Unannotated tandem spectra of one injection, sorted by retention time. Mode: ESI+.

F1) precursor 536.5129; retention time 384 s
114.065 (4)
171.128 (4)
188.157 (4)
406.398 (100)
407.401 (33)
408.404 (4)
519.488 (4)
536.513 (86)

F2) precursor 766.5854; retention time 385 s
236.134 (10)
317.235 (14)
456.364 (6)
472.359 (4)
474.375 (34)
475.377 (10)
481.288 (42)
482.295 (20)
483.300 (4)
510.340 (13)
511.342 (5)
748.575 (100)
749.579 (50)
750.583 (18)
751.588 (4)
764.570 (5)
764.642 (14)
766.584 (71)

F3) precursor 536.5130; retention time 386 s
114.066 (4)
171.129 (4)
188.157 (4)
406.398 (100)
407.401 (32)
408.405 (4)
519.488 (4)
536.513 (89)

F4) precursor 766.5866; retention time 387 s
236.134 (16)
456.365 (6)
472.359 (5)
474.375 (44)
475.378 (11)
481.288 (6)
502.407 (11)
510.340 (18)
511.342 (5)
732.579 (6)
748.576 (100)
749.579 (52)
750.588 (27)
751.592 (8)
752.604 (8)
764.572 (14)
764.644 (36)
766.586 (73)

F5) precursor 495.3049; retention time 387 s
81.040 (6)
109.075 (6)
121.075 (5)
144.078 (7)
149.112 (5)
184.054 (4)
218.122 (5)
236.134 (100)
237.137 (11)
355.217 (15)
356.223 (5)
357.232 (6)
406.399 (5)
480.366 (11)
492.371 (5)
493.323 (7)
493.370 (8)
495.305 (45)

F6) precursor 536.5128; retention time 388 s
100.048 (4)
114.065 (4)
171.129 (4)
188.157 (4)
406.398 (100)
407.401 (33)
408.405 (4)
519.489 (4)
536.512 (97)

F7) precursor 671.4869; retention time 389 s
236.134 (1)
301.203 (1)
313.262 (1)
319.214 (5)
320.217 (1)
335.249 (1)
375.243 (7)
376.248 (2)
406.304 (1)
474.375 (1)
575.507 (1)
653.474 (1)
668.504 (1)
669.471 (4)
671.487 (100)

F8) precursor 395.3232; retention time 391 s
155.063 (13)
157.079 (29)
159.096 (13)
183.097 (15)
197.114 (16)
199.130 (13)
209.115 (15)
211.131 (25)
223.132 (18)
225.147 (17)
235.132 (20)
249.149 (51)
250.156 (38)
251.164 (28)
253.180 (12)
375.296 (100)
376.300 (30)
377.311 (15)

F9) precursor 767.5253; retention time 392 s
184.054 (18)
236.134 (21)
474.375 (42)
481.289 (26)
482.295 (12)
502.408 (20)
512.355 (9)
732.581 (18)
748.577 (35)
749.580 (14)
750.591 (100)
751.594 (41)
752.599 (16)
764.571 (26)
764.643 (65)
765.573 (18)
765.646 (37)
767.526 (10)

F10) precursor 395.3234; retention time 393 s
69.038 (10)
157.080 (22)
183.097 (13)
195.098 (9)
197.114 (12)
199.130 (11)
209.114 (13)
211.130 (19)
223.131 (13)
225.147 (16)
235.132 (13)
249.148 (42)
250.156 (36)
251.163 (20)
253.181 (10)
375.296 (100)
376.299 (27)
377.307 (11)

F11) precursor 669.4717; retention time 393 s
317.198 (14)
318.202 (3)
319.214 (1)
335.248 (1)
353.221 (2)
354.224 (1)
373.227 (7)
374.226 (2)
375.241 (2)
409.250 (1)
410.254 (2)
665.495 (2)
666.500 (28)
667.503 (7)
669.471 (100)

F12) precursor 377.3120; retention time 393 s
121.076 (5)
157.079 (36)
159.095 (16)
183.097 (11)
195.097 (8)
197.114 (6)
209.115 (10)
211.131 (7)
221.116 (5)
223.132 (12)
225.146 (9)
235.132 (17)
249.148 (42)
250.156 (40)
251.163 (14)
252.170 (7)
375.296 (100)
377.311 (20)

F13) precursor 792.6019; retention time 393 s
184.054 (62)
236.134 (16)
498.375 (28)
499.379 (8)
510.340 (10)
512.355 (8)
528.350 (13)
652.479 (14)
703.515 (10)
756.579 (7)
772.574 (18)
773.577 (9)
774.590 (37)
775.595 (19)
776.605 (21)
777.607 (9)
790.586 (100)
792.600 (52)

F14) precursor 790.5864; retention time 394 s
184.054 (26)
236.134 (14)
498.376 (22)
499.378 (7)
510.340 (8)
512.355 (6)
528.351 (15)
529.354 (5)
652.480 (9)
685.505 (7)
703.512 (7)
772.576 (18)
773.579 (10)
774.591 (24)
775.596 (10)
776.605 (12)
788.558 (5)
790.586 (100)

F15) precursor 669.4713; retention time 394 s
277.201 (1)
303.220 (1)
317.198 (16)
318.203 (3)
319.212 (1)
335.251 (1)
337.265 (2)
353.220 (1)
373.227 (6)
374.231 (1)
375.242 (2)
409.250 (1)
410.255 (1)
665.498 (2)
666.501 (21)
667.458 (3)
667.503 (6)
669.472 (100)

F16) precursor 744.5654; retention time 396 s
94.037 (13)
167.049 (35)
263.224 (11)
264.255 (20)
272.245 (23)
275.223 (17)
280.251 (37)
290.235 (19)
292.251 (100)
293.252 (25)
310.263 (35)
364.313 (18)
453.295 (13)
546.486 (30)
547.488 (14)
562.481 (12)
564.497 (39)
565.500 (17)

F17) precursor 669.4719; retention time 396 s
227.112 (2)
277.204 (1)
317.198 (18)
318.201 (4)
319.218 (1)
337.265 (2)
351.242 (1)
373.227 (9)
374.230 (2)
375.242 (2)
397.216 (1)
483.362 (1)
613.481 (1)
653.465 (1)
666.502 (8)
667.456 (26)
669.472 (100)

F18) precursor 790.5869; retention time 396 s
184.054 (42)
236.134 (12)
498.376 (23)
499.379 (7)
510.340 (6)
512.356 (6)
528.351 (12)
652.481 (6)
685.507 (7)
703.515 (11)
704.520 (6)
772.575 (20)
773.581 (10)
774.591 (21)
775.596 (9)
776.608 (12)
788.551 (6)
790.587 (100)

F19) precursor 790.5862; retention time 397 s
184.054 (57)
236.134 (13)
498.376 (25)
499.378 (8)
500.390 (7)
510.341 (10)
528.350 (13)
685.503 (6)
700.486 (6)
703.514 (28)
704.518 (13)
772.576 (21)
773.580 (10)
774.592 (21)
775.593 (8)
776.606 (11)
788.554 (8)
790.586 (100)

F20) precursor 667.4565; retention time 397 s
151.089 (1)
179.123 (2)
277.203 (3)
317.198 (19)
318.200 (3)
319.209 (1)
335.247 (1)
337.264 (2)
341.201 (1)
351.208 (1)
351.245 (2)
373.228 (15)
374.230 (3)
375.241 (1)
613.480 (1)
664.486 (12)
665.493 (6)
667.455 (100)

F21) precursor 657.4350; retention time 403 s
313.264 (2)
321.156 (47)
322.160 (9)
337.264 (3)
377.186 (8)
378.189 (2)
657.434 (100)

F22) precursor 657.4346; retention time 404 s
135.094 (1)
184.053 (1)
236.134 (2)
275.187 (2)
313.262 (7)
321.157 (14)
322.163 (2)
337.270 (2)
349.191 (2)
365.221 (2)
377.183 (2)
453.348 (1)
654.431 (2)
654.486 (4)
655.386 (1)
655.436 (2)
655.487 (4)
657.435 (100)

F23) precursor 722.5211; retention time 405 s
158.060 (5)
194.084 (4)
236.134 (7)
340.275 (6)
428.332 (4)
432.327 (5)
446.344 (27)
447.346 (6)
478.347 (3)
496.358 (11)
497.366 (3)
706.563 (100)
707.567 (43)
708.560 (10)
719.504 (7)
720.504 (4)
722.521 (11)

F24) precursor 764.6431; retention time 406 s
236.134 (27)
313.263 (10)
335.250 (8)
456.366 (9)
474.374 (66)
475.379 (16)
481.289 (11)
498.375 (9)
502.407 (19)
512.355 (15)
628.479 (25)
668.511 (14)
732.580 (37)
733.584 (14)
748.574 (8)
750.591 (100)
751.593 (35)
764.643 (77)

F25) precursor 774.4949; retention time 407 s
179.123 (23)
184.054 (6)
236.135 (6)
277.203 (36)
278.205 (7)
295.214 (6)
313.263 (6)
351.243 (9)
496.358 (9)
498.375 (8)
573.487 (13)
589.481 (100)
590.485 (44)
591.488 (8)
758.597 (31)
759.600 (14)
771.614 (10)
772.577 (6)

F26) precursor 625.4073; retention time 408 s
289.129 (56)
290.132 (9)
337.265 (3)
345.158 (8)
477.983 (3)
540.003 (5)
622.028 (44)
623.031 (11)
623.482 (2)
625.407 (100)

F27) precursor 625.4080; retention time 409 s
289.128 (13)
345.159 (3)
393.961 (3)
475.989 (3)
477.985 (5)
535.394 (6)
540.004 (13)
558.013 (3)
622.028 (100)
623.032 (20)
623.483 (6)
625.407 (75)

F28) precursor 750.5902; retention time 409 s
187.018 (4)
236.133 (7)
454.347 (3)
463.276 (12)
464.282 (7)
472.359 (18)
473.362 (5)
496.360 (13)
497.361 (4)
732.579 (100)
733.582 (51)
734.584 (13)
736.577 (3)
748.572 (3)

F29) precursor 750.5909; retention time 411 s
187.017 (4)
236.134 (7)
454.347 (3)
463.277 (10)
464.282 (5)
472.359 (21)
473.362 (6)
496.360 (13)
497.363 (4)
732.580 (100)
733.583 (53)
734.586 (13)
736.573 (4)

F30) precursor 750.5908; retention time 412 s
236.134 (7)
460.359 (4)
463.277 (4)
472.359 (23)
473.363 (6)
496.360 (12)
497.361 (4)
730.563 (3)
732.580 (100)
733.583 (52)
734.585 (12)
736.575 (6)
750.583 (3)

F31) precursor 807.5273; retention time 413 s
317.198 (4)
511.283 (7)
533.270 (4)
549.266 (5)
629.474 (6)
719.501 (3)
758.595 (4)
774.593 (3)
786.593 (7)
787.593 (5)
789.516 (41)
790.519 (21)
791.522 (5)
792.604 (4)
805.511 (100)
807.523 (28)

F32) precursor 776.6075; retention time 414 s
184.054 (4)
236.134 (6)
478.351 (3)
480.364 (3)
496.360 (20)
497.363 (6)
498.375 (13)
499.379 (4)
589.483 (5)
758.597 (100)
759.600 (52)
760.603 (14)

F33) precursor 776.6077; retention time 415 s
236.134 (5)
480.365 (3)
496.360 (20)
497.364 (6)
498.375 (13)
499.379 (4)
589.482 (4)
758.596 (100)
759.600 (53)
760.603 (14)

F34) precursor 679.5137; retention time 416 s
313.262 (2)
314.263 (1)
367.238 (12)
368.240 (2)
369.243 (1)
423.267 (9)
424.270 (2)
509.409 (1)
523.357 (3)
524.359 (1)
649.495 (1)
676.501 (1)
677.496 (2)
679.513 (100)

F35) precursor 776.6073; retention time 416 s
236.134 (7)
478.349 (3)
480.364 (3)
496.360 (23)
497.364 (6)
498.375 (16)
499.379 (4)
589.481 (3)
758.596 (100)
759.600 (53)
760.603 (14)

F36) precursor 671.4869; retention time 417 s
227.112 (1)
229.127 (2)
313.263 (3)
314.263 (1)
319.218 (1)
335.209 (13)
336.213 (3)
337.264 (3)
338.269 (1)
351.243 (1)
391.238 (6)
392.241 (1)
467.368 (3)
468.372 (1)
531.363 (1)
557.379 (1)
669.472 (2)
671.487 (100)

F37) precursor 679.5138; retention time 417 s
109.073 (1)
229.128 (1)
230.131 (1)
313.263 (2)
314.266 (1)
339.278 (1)
367.237 (8)
368.241 (2)
423.265 (6)
424.270 (2)
468.369 (1)
469.377 (1)
507.362 (2)
523.357 (1)
649.500 (1)
676.498 (1)
677.494 (5)
679.513 (100)

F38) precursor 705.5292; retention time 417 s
229.128 (2)
284.998 (2)
293.199 (3)
299.051 (2)
337.265 (5)
339.281 (2)
351.246 (2)
355.060 (4)
367.238 (12)
368.241 (4)
423.265 (9)
467.368 (2)
491.369 (2)
531.403 (3)
605.477 (2)
702.501 (2)
703.512 (18)
705.529 (100)

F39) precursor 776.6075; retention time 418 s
236.134 (7)
478.349 (3)
480.365 (4)
496.360 (22)
497.364 (7)
498.375 (16)
499.379 (5)
758.596 (100)
759.600 (53)
760.603 (14)

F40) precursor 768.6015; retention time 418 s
236.134 (17)
456.364 (7)
474.375 (49)
475.378 (14)
510.340 (5)
528.352 (8)
628.478 (21)
629.481 (8)
661.504 (7)
668.509 (5)
732.580 (10)
748.575 (15)
749.581 (8)
750.590 (31)
751.594 (15)
765.646 (11)
766.586 (100)
768.599 (42)

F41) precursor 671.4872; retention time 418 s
229.126 (1)
313.262 (1)
319.216 (3)
333.193 (2)
335.209 (14)
336.214 (2)
337.264 (4)
338.268 (1)
391.239 (7)
392.240 (2)
393.255 (1)
411.266 (1)
467.369 (1)
531.362 (2)
557.377 (1)
655.496 (1)
669.470 (12)
671.487 (100)

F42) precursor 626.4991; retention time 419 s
144.078 (4)
162.091 (2)
236.133 (28)
237.137 (4)
293.200 (2)
344.232 (7)
362.244 (29)
363.248 (6)
482.378 (7)
483.385 (3)
500.391 (46)
501.395 (15)
502.396 (2)
541.007 (2)
623.031 (11)
623.555 (2)
624.032 (4)
626.499 (100)

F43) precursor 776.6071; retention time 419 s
184.054 (4)
236.134 (7)
478.349 (4)
480.365 (4)
496.361 (21)
497.363 (7)
498.376 (18)
499.379 (5)
758.597 (100)
759.600 (53)
760.603 (14)

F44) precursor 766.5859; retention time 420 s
236.134 (13)
456.364 (6)
474.375 (35)
475.379 (9)
498.377 (4)
502.407 (9)
510.341 (5)
528.351 (8)
628.479 (11)
629.483 (4)
661.505 (7)
732.579 (4)
748.575 (16)
749.580 (9)
750.591 (16)
751.595 (6)
764.643 (29)
766.586 (100)

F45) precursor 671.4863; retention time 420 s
319.215 (3)
333.194 (14)
335.211 (6)
337.263 (4)
389.223 (6)
391.237 (4)
669.471 (100)
671.486 (50)

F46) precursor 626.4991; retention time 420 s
144.078 (4)
162.092 (2)
236.134 (26)
237.137 (4)
293.198 (4)
313.264 (3)
344.234 (6)
362.245 (23)
363.250 (7)
482.383 (8)
500.392 (43)
501.393 (14)
502.399 (2)
541.012 (3)
623.033 (16)
623.548 (2)
624.032 (6)
626.499 (100)

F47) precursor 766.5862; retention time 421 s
236.134 (14)
456.364 (6)
474.374 (35)
475.378 (10)
498.377 (4)
502.407 (9)
510.341 (6)
528.351 (9)
628.478 (9)
629.481 (3)
661.504 (7)
662.509 (3)
748.576 (16)
749.578 (8)
750.590 (10)
751.593 (4)
764.643 (29)
766.586 (100)

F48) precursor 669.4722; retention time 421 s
277.202 (1)
293.201 (1)
294.201 (1)
301.210 (1)
313.262 (3)
319.219 (1)
333.193 (16)
334.196 (2)
335.210 (3)
337.265 (4)
338.263 (1)
339.278 (1)
389.222 (8)
390.227 (2)
655.492 (2)
666.497 (1)
667.448 (1)
669.471 (100)

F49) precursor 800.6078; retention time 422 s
184.054 (30)
236.134 (7)
474.375 (9)
498.376 (6)
538.370 (9)
628.480 (8)
695.523 (13)
696.528 (8)
711.519 (100)
712.523 (43)
713.527 (12)
739.516 (10)
740.518 (5)
748.576 (19)
749.580 (9)
750.589 (6)
798.590 (62)
800.607 (56)

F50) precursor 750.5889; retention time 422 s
187.018 (16)
235.153 (8)
236.135 (8)
301.205 (20)
337.264 (9)
463.277 (42)
464.284 (23)
472.360 (19)
473.363 (7)
512.356 (8)
655.494 (100)
656.497 (44)
657.499 (12)
732.581 (31)
733.583 (15)
734.588 (8)
748.574 (66)
750.579 (18)

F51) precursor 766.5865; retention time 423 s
236.134 (16)
456.364 (6)
474.375 (36)
475.378 (10)
498.375 (4)
502.407 (10)
510.340 (6)
528.351 (10)
628.478 (7)
655.495 (3)
661.506 (8)
662.508 (3)
748.575 (18)
749.580 (9)
750.589 (9)
751.595 (3)
764.643 (31)
766.586 (100)

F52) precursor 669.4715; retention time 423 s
133.077 (1)
277.202 (2)
293.198 (2)
301.206 (2)
313.260 (2)
319.215 (6)
331.178 (3)
333.193 (16)
334.196 (4)
335.210 (4)
337.263 (4)
339.277 (2)
389.224 (6)
390.228 (1)
655.495 (3)
666.485 (1)
667.485 (2)
669.472 (100)

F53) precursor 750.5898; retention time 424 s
236.133 (7)
299.223 (8)
301.205 (23)
337.264 (8)
460.357 (7)
463.277 (30)
464.282 (18)
472.358 (16)
473.362 (5)
512.359 (6)
655.494 (100)
656.498 (51)
657.498 (11)
732.578 (19)
733.586 (9)
734.588 (7)
747.511 (5)
748.574 (60)

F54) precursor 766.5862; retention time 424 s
236.134 (16)
456.364 (6)
474.375 (35)
475.378 (10)
498.376 (4)
502.408 (10)
503.409 (3)
510.340 (6)
528.351 (9)
628.478 (7)
661.504 (7)
662.509 (3)
748.575 (19)
749.578 (9)
750.590 (8)
751.592 (3)
764.643 (31)
766.586 (100)

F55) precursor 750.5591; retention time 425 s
130.062 (2)
187.017 (1)
236.133 (2)
299.221 (2)
301.205 (2)
460.359 (2)
461.261 (1)
463.278 (5)
464.282 (2)
472.360 (3)
512.353 (1)
655.495 (8)
656.497 (4)
732.579 (4)
733.583 (2)
734.592 (2)
748.576 (13)
750.552 (100)

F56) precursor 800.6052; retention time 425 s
184.054 (50)
236.134 (7)
474.375 (8)
498.376 (11)
538.373 (17)
539.373 (5)
628.478 (5)
666.498 (4)
695.525 (5)
711.519 (29)
712.524 (14)
713.529 (4)
748.577 (12)
749.581 (6)
766.585 (6)
782.575 (4)
798.600 (26)
800.607 (100)

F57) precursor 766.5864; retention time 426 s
236.133 (12)
456.363 (5)
474.375 (32)
475.378 (9)
498.375 (3)
502.407 (9)
503.409 (2)
510.340 (6)
528.351 (8)
529.354 (3)
628.478 (5)
661.504 (6)
662.510 (3)
748.575 (19)
749.579 (9)
750.587 (6)
764.643 (30)
766.586 (100)

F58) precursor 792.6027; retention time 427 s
184.053 (4)
236.133 (12)
482.380 (6)
500.392 (32)
501.395 (9)
510.340 (5)
512.355 (3)
528.351 (9)
654.494 (13)
655.497 (5)
687.520 (7)
688.525 (3)
758.595 (5)
774.592 (20)
775.595 (9)
776.606 (20)
777.610 (8)
792.602 (100)

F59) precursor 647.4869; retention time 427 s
192.118 (2)
225.094 (1)
281.126 (1)
290.197 (2)
313.262 (2)
314.263 (1)
335.209 (13)
336.216 (2)
337.265 (1)
391.238 (8)
392.248 (2)
519.363 (2)
520.368 (1)
535.394 (1)
537.375 (3)
644.474 (3)
645.473 (3)
647.486 (100)

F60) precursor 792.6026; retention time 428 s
236.134 (11)
482.380 (5)
500.391 (30)
501.394 (10)
510.339 (6)
512.354 (3)
528.351 (10)
529.354 (3)
654.495 (10)
655.498 (4)
687.522 (6)
688.525 (3)
758.595 (4)
774.591 (17)
775.595 (9)
776.605 (16)
777.610 (6)
792.602 (100)

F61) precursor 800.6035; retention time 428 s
184.054 (75)
185.057 (5)
236.133 (9)
303.221 (5)
474.377 (11)
498.375 (11)
499.378 (4)
538.372 (20)
539.377 (6)
628.477 (5)
666.495 (5)
711.518 (5)
748.573 (11)
749.578 (6)
766.583 (9)
782.570 (6)
798.610 (25)
800.607 (100)

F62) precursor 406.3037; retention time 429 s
188.088 (3)
198.111 (4)
210.111 (3)
236.129 (4)
248.127 (5)
254.139 (5)
262.146 (4)
264.160 (3)
266.141 (7)
280.156 (9)
281.163 (5)
282.171 (4)
324.259 (5)
362.275 (16)
363.279 (6)
378.273 (3)
388.292 (7)
406.303 (100)

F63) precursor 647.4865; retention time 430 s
313.262 (2)
335.209 (9)
336.214 (2)
391.238 (6)
392.241 (1)
507.362 (1)
521.378 (1)
644.462 (1)
645.469 (2)
647.486 (100)

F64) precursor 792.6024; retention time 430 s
236.134 (9)
482.379 (5)
500.391 (28)
501.395 (8)
510.339 (6)
528.350 (8)
654.494 (7)
687.521 (6)
702.503 (6)
703.510 (5)
709.501 (5)
774.590 (18)
775.595 (9)
776.605 (12)
777.609 (4)
789.570 (5)
790.576 (6)
792.602 (100)

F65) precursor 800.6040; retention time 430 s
184.054 (100)
185.057 (5)
236.134 (6)
474.375 (9)
498.376 (7)
538.372 (12)
539.377 (5)
666.496 (4)
710.506 (6)
711.518 (19)
712.522 (9)
748.572 (8)
749.579 (5)
766.587 (7)
782.572 (8)
797.577 (4)
798.605 (26)
800.607 (63)

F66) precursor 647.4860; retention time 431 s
313.262 (1)
314.266 (1)
335.209 (11)
336.213 (2)
337.263 (1)
391.237 (7)
392.241 (2)
507.364 (1)
533.378 (1)
645.469 (4)
647.486 (100)

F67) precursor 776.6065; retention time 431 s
184.054 (26)
236.133 (9)
478.349 (3)
480.366 (5)
496.359 (15)
497.361 (4)
498.375 (26)
499.378 (8)
512.355 (9)
758.595 (100)
759.599 (52)
760.603 (14)
774.591 (50)
776.597 (7)

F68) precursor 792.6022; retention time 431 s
236.134 (10)
482.378 (4)
500.391 (29)
501.394 (8)
510.338 (5)
528.350 (8)
654.496 (6)
687.521 (6)
702.501 (6)
703.509 (5)
709.502 (6)
774.590 (20)
775.593 (10)
776.607 (12)
777.609 (4)
789.569 (5)
790.580 (4)
792.602 (100)

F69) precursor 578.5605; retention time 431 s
156.116 (7)
230.208 (2)
406.397 (64)
407.402 (22)
408.404 (3)
477.472 (2)
561.537 (3)
578.561 (100)

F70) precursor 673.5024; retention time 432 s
109.074 (1)
149.108 (1)
229.128 (1)
313.263 (4)
335.209 (12)
336.212 (3)
337.262 (2)
339.279 (2)
365.223 (1)
391.238 (6)
392.240 (2)
467.367 (1)
507.400 (1)
533.376 (1)
559.399 (1)
670.475 (3)
671.483 (6)
673.502 (100)

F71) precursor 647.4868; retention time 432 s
243.194 (1)
261.207 (1)
313.262 (3)
314.266 (1)
333.194 (1)
335.209 (14)
336.214 (3)
337.264 (2)
389.222 (1)
391.238 (9)
392.242 (2)
507.364 (1)
533.379 (1)
547.398 (1)
597.488 (1)
615.495 (1)
645.471 (19)
647.486 (100)

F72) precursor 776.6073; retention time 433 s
184.054 (25)
236.134 (12)
271.228 (4)
480.367 (5)
496.361 (16)
497.363 (5)
498.376 (29)
499.380 (9)
512.355 (16)
513.358 (5)
756.554 (3)
758.596 (100)
759.600 (52)
760.603 (15)
761.608 (3)
774.591 (85)
776.598 (13)

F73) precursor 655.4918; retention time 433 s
179.122 (1)
269.215 (1)
301.200 (2)
303.219 (3)
304.224 (1)
313.262 (1)
319.214 (6)
320.217 (1)
337.262 (4)
338.267 (1)
359.245 (1)
375.242 (3)
376.244 (1)
377.259 (1)
617.498 (1)
652.512 (1)
653.493 (1)
655.492 (100)

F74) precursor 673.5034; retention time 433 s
261.207 (1)
313.261 (2)
333.194 (1)
335.210 (13)
336.213 (3)
337.264 (2)
339.280 (3)
365.222 (2)
391.238 (8)
392.241 (1)
421.248 (1)
467.368 (1)
533.380 (1)
597.488 (1)
652.470 (1)
670.474 (3)
671.486 (10)
673.502 (100)

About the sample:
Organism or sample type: Suillellus amygdalinus
Mass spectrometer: impact HD
This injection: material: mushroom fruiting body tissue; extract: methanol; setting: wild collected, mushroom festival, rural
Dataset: Mount Pisgah Mushrooms 2019 Samples
